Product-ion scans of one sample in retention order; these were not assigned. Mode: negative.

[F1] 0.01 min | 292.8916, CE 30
232.924 18
274.881 100
292.892 23

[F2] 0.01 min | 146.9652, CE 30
61.987 100

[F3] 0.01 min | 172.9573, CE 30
154.947 100
172.957 18

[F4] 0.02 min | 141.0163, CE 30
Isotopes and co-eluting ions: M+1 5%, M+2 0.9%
59.013 100
141.020 15

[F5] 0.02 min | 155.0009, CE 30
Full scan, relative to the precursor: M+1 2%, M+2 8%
59.013 100

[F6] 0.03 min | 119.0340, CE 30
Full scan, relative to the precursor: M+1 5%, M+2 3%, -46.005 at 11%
61.987 16
79.956 100
94.029 4

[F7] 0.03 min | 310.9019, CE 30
274.881 100
292.892 56

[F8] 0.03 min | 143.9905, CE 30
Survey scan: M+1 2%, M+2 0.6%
61.987 100

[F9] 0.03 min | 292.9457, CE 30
232.925 19
274.881 100

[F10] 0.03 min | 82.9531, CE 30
66.958 4
82.953 100

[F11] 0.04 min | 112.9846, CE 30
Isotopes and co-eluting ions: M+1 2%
68.995 100
112.985 8

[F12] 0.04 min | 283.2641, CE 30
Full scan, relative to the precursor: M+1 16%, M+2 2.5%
282.957 1
283.111 1
283.264 100

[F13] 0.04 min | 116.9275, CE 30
73.028 1
99.925 10
116.928 100

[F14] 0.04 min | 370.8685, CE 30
274.881 1
292.891 1
352.858 19
370.869 100

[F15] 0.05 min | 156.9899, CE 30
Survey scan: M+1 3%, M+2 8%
59.013 100
61.017 3

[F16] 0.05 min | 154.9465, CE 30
59.013 100
154.947 27

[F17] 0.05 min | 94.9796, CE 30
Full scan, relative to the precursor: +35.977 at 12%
76.969 100
79.956 5
94.980 59

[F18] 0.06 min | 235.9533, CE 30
59.013 10
61.987 100
217.909 14

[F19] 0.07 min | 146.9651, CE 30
61.987 100
146.965 3

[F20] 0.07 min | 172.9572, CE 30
154.947 100
172.957 14

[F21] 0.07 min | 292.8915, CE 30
232.924 19
274.881 100
292.891 23

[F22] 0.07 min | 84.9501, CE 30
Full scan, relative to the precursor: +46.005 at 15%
57.992 1
68.955 3
84.950 100

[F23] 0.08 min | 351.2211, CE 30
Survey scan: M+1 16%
116.927 4
255.233 100
269.212 9
269.249 8
274.881 21
292.891 19
314.873 5
332.845 10

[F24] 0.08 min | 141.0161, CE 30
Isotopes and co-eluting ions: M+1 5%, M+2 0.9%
59.013 100
141.020 14

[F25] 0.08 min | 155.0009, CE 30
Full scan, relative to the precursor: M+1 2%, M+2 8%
59.013 100

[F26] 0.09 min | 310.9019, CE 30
274.881 100
292.891 56

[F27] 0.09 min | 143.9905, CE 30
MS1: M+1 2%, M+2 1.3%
61.987 100

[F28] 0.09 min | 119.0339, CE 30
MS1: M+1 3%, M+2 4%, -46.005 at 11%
61.987 25
79.956 100

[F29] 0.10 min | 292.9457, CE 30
232.925 18
274.881 100

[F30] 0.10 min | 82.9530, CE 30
66.958 4
82.953 100

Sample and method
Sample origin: Mus musculus
Acquired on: Thermo Q Exactive HF-X Orbitrap
Method: HILIC negative mode
Genotype: wild type
Treatment: fed (control)
Material: Liver
Extract: acetonitrile/methanol/water 4/4/2
Study: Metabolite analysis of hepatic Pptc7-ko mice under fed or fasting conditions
